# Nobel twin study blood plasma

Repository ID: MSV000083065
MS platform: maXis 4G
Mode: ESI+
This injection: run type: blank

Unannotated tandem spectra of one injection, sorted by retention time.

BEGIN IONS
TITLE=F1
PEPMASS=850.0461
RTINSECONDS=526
847.5533 87
846.5237 77
836.6021 106
829.5350 97
811.0467 77
809.0035 118
808.9000 65
807.9966 554
769.9133 67
756.9648 65
731.9576 67
695.9573 79
675.9924 71
646.3277 73
543.1458 67
505.2863 95
498.9784 81
475.1423 69
425.2100 116
412.8370 67
384.7896 69
379.0149 63
329.1904 63
323.9410 91
320.9273 89
319.9386 71
319.0609 71
317.9395 73
228.9654 73
228.9102 73
211.1061 69
184.0737 999
128.1079 67
125.0028 100
104.1085 120
80.9465 67
END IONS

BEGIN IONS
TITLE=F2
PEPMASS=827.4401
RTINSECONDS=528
825.5122 32
824.6595 39
823.6496 32
810.6342 35
795.3215 37
773.5066 39
720.1641 39
650.5702 29
649.5189 56
646.4934 39
645.4911 141
623.5057 32
583.4594 31
568.5117 40
524.8904 36
510.8687 39
427.2983 63
427.2691 32
426.2165 140
425.2172 999
369.1514 75
365.1949 154
310.1734 48
286.1983 40
284.0717 32
278.9914 39
274.9910 30
265.1429 47
231.0644 32
226.9933 30
185.0808 66
184.0748 388
146.9807 118
131.0849 46
113.1335 29
83.0216 43
END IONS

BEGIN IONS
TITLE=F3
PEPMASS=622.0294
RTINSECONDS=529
622.0292 999
620.4465 63
619.4488 86
619.2224 48
614.0563 43
573.9092 38
568.1831 47
541.0109 43
540.0063 109
539.2559 40
494.6779 41
477.9885 44
476.0071 43
456.7690 43
433.9432 46
428.8463 37
332.9338 37
321.8824 38
310.8107 44
308.1772 52
291.9353 61
269.9315 86
245.9411 90
229.9440 41
229.9213 57
227.9273 64
226.9122 44
212.9126 46
210.9197 40
208.9266 43
204.9792 55
189.0127 37
184.0715 107
157.0989 39
153.0879 43
127.9873 46
END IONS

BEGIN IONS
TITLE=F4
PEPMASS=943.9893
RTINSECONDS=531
944.0004 999
912.8350 177
901.4675 130
895.1699 177
881.5101 143
846.9323 156
840.5244 169
839.5234 160
832.5910 246
829.5767 203
828.5663 112
828.5311 117
818.5638 117
810.4853 169
805.5694 130
774.1653 130
732.3616 177
726.5537 130
623.5863 125
554.7224 121
543.4957 173
522.1803 108
480.8162 246
437.3221 117
434.2473 143
415.7756 138
387.0423 195
367.2365 108
346.9788 125
307.9510 156
206.8877 169
193.1077 125
184.0706 147
175.1290 108
146.9795 160
85.1010 164
END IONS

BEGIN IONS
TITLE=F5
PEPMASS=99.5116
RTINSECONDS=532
98.0076 502
97.0090 476
88.0046 999
79.0000 439
END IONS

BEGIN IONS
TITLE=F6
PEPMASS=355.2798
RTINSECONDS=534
355.2808 999
353.2813 63
337.2721 141
332.3004 69
316.2837 97
310.1531 85
292.9869 113
288.8253 78
281.0473 50
264.2733 72
263.2280 119
260.8417 72
257.2689 75
249.9003 50
230.1369 238
225.0745 182
185.0646 110
184.0728 348
177.1617 116
168.9825 60
151.1470 69
140.1444 125
124.9991 94
124.1208 157
124.0876 110
123.1112 103
123.0427 113
109.0954 110
104.0309 132
99.0587 122
85.0460 100
83.0882 163
END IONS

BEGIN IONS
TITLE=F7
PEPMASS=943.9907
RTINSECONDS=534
943.9871 999
890.5560 105
888.5890 98
887.3574 111
879.4283 92
830.5699 101
813.3780 108
781.8718 101
776.5873 124
770.2620 92
733.9692 95
731.0940 92
721.3439 101
675.8900 108
661.9086 92
653.4306 108
624.4955 89
623.8798 89
603.5142 101
597.2776 92
594.0068 86
568.4987 105
496.3192 79
465.2072 92
445.7618 105
438.9643 114
381.1317 143
377.2394 111
344.2857 120
338.0707 143
309.1706 82
272.8374 82
252.9414 79
201.9958 82
146.9661 98
129.0991 203
END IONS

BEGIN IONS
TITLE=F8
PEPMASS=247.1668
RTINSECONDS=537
247.1674 107
233.1581 80
229.2147 65
228.1933 63
224.1522 69
219.7753 55
212.1422 101
207.1470 63
206.1372 59
179.1759 36
126.0557 23
124.0875 999
109.0611 78
END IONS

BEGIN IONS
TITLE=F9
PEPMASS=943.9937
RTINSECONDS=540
943.9872 999
907.2932 124
883.3916 124
835.5193 116
804.5551 105
777.8765 128
776.5587 221
768.5701 163
721.1172 112
711.3038 155
668.3092 143
610.9135 116
609.7847 116
599.2817 135
580.0056 120
572.7532 120
569.2308 128
549.2054 151
525.2969 143
507.2635 155
461.3347 105
426.9279 116
392.9298 112
386.2067 143
367.2861 143
341.3057 132
332.7607 120
309.0945 112
291.1351 166
283.1540 139
273.1127 132
184.0684 147
168.0309 128
166.0660 178
164.9872 112
96.9199 139
END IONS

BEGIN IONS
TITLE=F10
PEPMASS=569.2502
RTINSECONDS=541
569.2477 999
548.0884 45
531.8640 122
511.1108 51
507.2689 49
501.6950 63
496.8318 49
477.2342 65
476.1772 65
434.2977 49
433.0427 82
410.8073 65
409.1260 51
390.1328 51
375.1931 53
369.2457 51
356.1412 45
347.1498 51
343.1189 80
341.1768 73
337.2043 90
328.0981 69
327.1353 55
315.2562 75
301.1966 77
273.8453 75
254.0470 59
249.1617 77
237.1099 53
225.8796 82
221.1390 71
190.0967 49
185.0907 84
184.8789 61
162.1275 59
119.0843 59
END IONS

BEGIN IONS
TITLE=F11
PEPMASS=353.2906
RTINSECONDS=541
351.2339 212
351.1795 85
349.2394 97
335.1885 59
333.9999 82
333.8282 65
333.2159 32
331.3036 136
317.1877 56
310.3217 77
303.1829 171
291.1438 71
285.1806 136
278.1044 103
267.1632 71
266.2838 80
264.2622 82
263.0346 115
236.2349 94
230.1456 80
208.0388 71
196.0524 136
184.0724 999
182.0969 121
178.1659 103
172.0916 59
164.0660 74
150.1354 112
150.0956 147
143.0873 100
131.0879 82
124.0850 85
107.0516 150
82.0489 85
END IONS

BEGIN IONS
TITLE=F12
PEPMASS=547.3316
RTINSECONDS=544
537.4892 20
536.9985 36
526.4883 14
510.2803 65
509.2817 188
509.2305 26
505.3119 29
502.3271 23
489.3033 56
488.2991 332
487.2987 999
472.0455 18
459.8682 16
453.2216 17
433.2413 20
432.2352 111
431.2407 305
393.1827 24
377.1752 57
376.1747 160
375.1708 911
340.2350 17
337.1147 14
321.1195 47
320.1162 62
319.1082 436
307.1122 17
281.0553 14
264.0488 49
264.0096 22
263.0465 413
248.9201 20
234.1484 18
231.9115 19
226.0054 19
165.0696 24
END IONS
